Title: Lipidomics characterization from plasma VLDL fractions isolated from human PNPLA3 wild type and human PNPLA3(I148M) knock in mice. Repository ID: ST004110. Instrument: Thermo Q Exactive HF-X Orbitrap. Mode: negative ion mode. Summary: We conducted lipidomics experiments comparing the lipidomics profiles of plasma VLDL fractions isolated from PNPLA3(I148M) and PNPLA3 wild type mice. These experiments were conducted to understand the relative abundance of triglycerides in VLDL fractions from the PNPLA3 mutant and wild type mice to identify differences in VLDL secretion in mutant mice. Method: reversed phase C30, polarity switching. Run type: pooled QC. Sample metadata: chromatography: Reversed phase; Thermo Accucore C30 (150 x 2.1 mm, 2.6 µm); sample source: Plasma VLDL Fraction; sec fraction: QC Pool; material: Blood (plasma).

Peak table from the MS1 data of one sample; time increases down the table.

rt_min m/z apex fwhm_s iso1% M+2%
18.40 711.6340 2.8e4 16 - -
18.40 212.9106 2.3e4 6 - -
18.40 789.5186 2.3e4 7 - -
18.40 585.5110 2.1e4 3 - -
18.40 582.9194 3.2e4 39 - -
18.40 734.4594 2.9e4 6 - -
18.40 744.5349 2.2e4 10 - -
18.40 692.5267 2.2e4 3 - -
18.40 528.8134 2.2e4 7 - -
18.41 501.4154 2.2e4 7 - -
18.42 646.5451 5.7e4 96 - -
18.42 529.4474 2.8e4 26 - -
18.42 544.4486 2.8e4 56 - -
18.42 640.5779 2.8e4 4 - -
18.42 486.4234 2.3e4 30 - -
18.42 371.0661 2.2e4 10 - -
18.42 253.9562 2.1e4 13 - -
18.43 637.4782 2.7e4 16 - -
18.43 447.0643 2.6e4 11 - -
18.43 703.6196 2.6e4 6 - -
18.43 767.5176 2.2e4 5 - -
18.44 807.4754 3.5e4 14 77 -
18.44 327.2906 2.5e4 30 - -
18.44 620.5289 4.0e4 143 - -
18.44 639.5949 3.2e4 16 - -
18.44 667.6078 2.4e4 3 - -
18.44 558.8677 2.2e4 2 - -
18.45 761.4870 4.7e4 10 61 -
18.45 663.4885 2.6e4 12 - -
18.45 343.9259 2.4e4 6 - -
18.45 537.4330 2.2e4 7 - -
18.46 214.5577 2.8e4 12 - -
18.46 576.8160 2.2e4 19 - -
18.46 468.9168 2.1e4 4 - -
18.46 718.6088 2.1e4 2 - -
18.47 625.5426 2.7e4 10 - -
18.47 612.5659 2.5e4 14 - -
18.47 551.8829 2.2e4 3 - -
18.47 201.1128 2.2e4 5 - -
18.47 759.6367 2.1e4 5 - -
18.47 722.5328 2.0e4 16 - -
18.47 208.9607 2.6e4 4 - -
18.47 588.4744 2.4e4 12 - -
18.47 420.9393 2.3e4 17 - -
18.48 567.5636 4.2e4 85 - -
18.48 569.4784 2.3e4 6 - -
18.50 710.6494 2.6e4 17 - -
18.51 610.5679 2.9e4 53 - -
18.51 224.0276 2.7e4 24 - -
18.51 384.3567 2.0e4 14 - -
18.51 225.0251 2.2e4 21 - -
18.51 653.5744 2.2e4 6 - -
18.53 431.0304 3.0e4 26 - -
18.53 544.8517 2.4e4 11 - -
18.53 524.8195 2.4e4 4 - -
18.54 553.5217 2.5e4 41 - -
18.54 641.5737 2.7e4 16 - -
18.54 600.8534 2.6e4 6 - -
18.54 264.9345 2.3e4 90 - -
18.54 302.5969 2.2e4 4 - -
18.54 671.5661 2.0e4 3 - -
18.54 269.2124 2.0e4 8 - -
18.55 264.0952 2.3e4 4 - -
18.55 539.4677 2.3e4 6 - -
18.57 501.4156 2.6e4 10 - -
18.57 702.6164 2.6e4 3 - -
18.57 573.4558 2.3e4 4 - -
18.57 573.5376 2.1e4 11 - -
18.57 447.1438 2.0e4 10 - -
18.58 489.9294 2.1e4 10 - -
18.58 514.2845 2.1e4 15 - -
18.58 557.4798 2.1e4 7 - -
18.58 496.9732 2.1e4 3 - -
18.58 702.5868 2.0e4 7 - -
18.58 731.6090 3.1e4 11 - -
18.58 568.5399 2.7e4 33 - -
18.58 414.9845 2.7e4 38 - -
18.58 441.4225 2.4e4 10 - -
18.59 202.9393 2.1e4 3 - -
18.60 302.6005 2.3e4 8 - -
18.60 283.2645 2.2e4 21 - -
18.61 299.9191 2.5e4 29 - -
18.61 479.4472 2.3e4 5 - -
18.61 525.4521 2.3e4 5 - -
18.61 585.5114 2.2e4 2 - -
18.62 357.0116 4.3e4 55 - -
18.62 601.5687 3.5e4 106 - -
18.62 420.9395 2.6e4 11 - -
18.62 596.9351 2.2e4 25 - -
18.63 731.6192 3.0e4 4 - -
18.63 431.0304 2.8e4 23 - -
18.64 299.1490 2.4e4 19 - -
18.64 241.1444 2.0e4 2 - -
18.65 589.5335 3.7e4 170 - -
18.65 538.8364 2.1e4 19 - -
18.65 612.5663 2.6e4 5 - -
18.65 651.6306 2.6e4 13 - -
18.65 201.1128 2.3e4 13 - -
18.65 598.9324 2.2e4 12 - -
18.67 703.6197 2.4e4 15 - -
18.67 498.9705 2.1e4 8 - -
18.67 542.8297 2.0e4 11 - -
18.68 664.4998 3.6e4 63 - -
18.68 808.4783 2.3e4 9 - -
18.68 537.4329 2.3e4 16 - -
18.68 208.9606 2.1e4 10 - -
18.69 637.4809 2.6e4 17 - -
18.69 302.9852 2.2e4 3 - -
18.69 656.5747 4.2e4 56 - -
18.69 280.9832 3.3e4 131 - -
18.69 702.6147 2.5e4 4 - -
18.70 688.4712 2.6e4 7 - -
18.70 226.0071 2.6e4 36 - -
18.70 496.9733 2.3e4 14 - -
18.70 609.4509 2.2e4 4 - -
18.70 545.4607 2.2e4 5 - -
18.71 761.4876 4.7e4 10 69 -
18.71 835.5070 2.8e4 7 - -
18.71 479.4473 2.7e4 18 - -
18.71 733.4571 2.6e4 9 - -
18.71 789.5187 2.5e4 7 - -
18.71 665.6291 2.4e4 3 - -
18.71 426.9302 2.3e4 14 - -
18.71 654.6128 2.2e4 11 - -
18.71 315.0756 2.1e4 6 - -
18.72 639.5958 3.9e4 11 - -
18.72 593.4942 3.5e4 125 - -
18.72 675.4341 2.4e4 6 - -
18.72 659.4375 2.2e4 9 - -
18.72 447.1438 2.1e4 4 - -
18.72 558.8678 2.0e4 5 - -
18.72 663.4884 2.8e4 12 - -
18.72 529.4473 2.4e4 5 - -
18.73 711.6336 2.8e4 20 - -
18.73 570.5185 2.6e4 12 - -
18.73 371.0662 2.5e4 12 - -
18.73 744.5348 2.5e4 8 - -
18.74 224.0276 2.5e4 12 - -
18.74 280.9454 2.4e4 10 - -
18.74 327.2906 2.3e4 3 - -
18.75 477.4083 2.5e4 36 - -
18.75 671.5659 2.2e4 3 - -
18.75 654.8361 2.2e4 5 - -
18.76 539.4863 2.4e4 18 - -
18.76 739.6661 2.3e4 6 - -
18.76 702.6148 2.2e4 4 - -
18.76 703.6193 2.2e4 4 - -
18.76 711.4936 2.2e4 4 - -
18.76 561.5017 2.1e4 6 - -
18.76 667.6061 2.8e4 10 - -
18.77 573.5380 2.3e4 16 - -
18.77 497.4209 2.2e4 8 - -
18.78 617.5642 2.8e4 65 - -
18.78 415.9250 2.7e4 42 - -
18.78 493.3877 2.4e4 25 - -
18.78 718.6081 2.4e4 18 - -
18.78 202.9392 2.3e4 17 - -
18.79 529.4294 2.7e4 77 - -
18.79 638.5996 2.3e4 8 - -
18.80 748.6169 2.1e4 13 - -
18.80 702.5868 2.3e4 6 - -
18.81 249.9637 2.1e4 5 - -
18.83 605.5132 2.6e4 21 - -
18.83 588.4747 2.3e4 16 - -
18.83 526.4740 5.4e4 530 - -
18.83 555.8771 2.7e4 9 - -
18.83 436.9514 2.3e4 39 - -
18.83 651.6304 2.2e4 7 - -
18.83 552.4309 2.1e4 3 - -
18.84 507.4784 2.4e4 9 - -
18.84 744.5957 2.2e4 4 - -
18.84 302.9851 2.0e4 8 - -
18.85 710.6490 2.5e4 30 - -
18.85 503.4307 2.2e4 13 - -
18.86 649.5147 6.0e4 80 - -
18.86 605.5883 3.6e4 96 - -
18.86 208.9343 3.4e4 206 - -
18.86 671.6188 2.2e4 3 - -
18.87 693.6583 2.1e4 4 - -
18.88 654.8357 2.5e4 4 - -
18.88 238.0079 2.5e4 6 - -
18.88 420.9393 2.1e4 19 - -
18.90 581.5793 2.6e4 47 - -
18.90 645.5952 2.4e4 10 - -
18.90 591.5727 2.4e4 16 - -
18.90 537.8672 2.2e4 22 - -
18.91 620.8746 2.4e4 4 - -
18.91 465.3566 2.2e4 9 - -
18.91 243.1602 2.0e4 4 - -
18.92 663.5512 3.7e4 86 - -
18.92 744.5956 2.2e4 3 - -
18.92 655.1602 2.1e4 3 - -
18.93 253.9562 2.4e4 31 - -
18.94 570.5184 2.5e4 8 - -
18.94 542.8296 2.3e4 19 - -
18.94 280.9455 2.3e4 14 - -
18.94 438.9748 2.1e4 19 - -
18.94 739.6649 2.1e4 3 - -
18.94 535.5100 2.0e4 4 - -
18.95 743.5329 4.8e4 7 - -
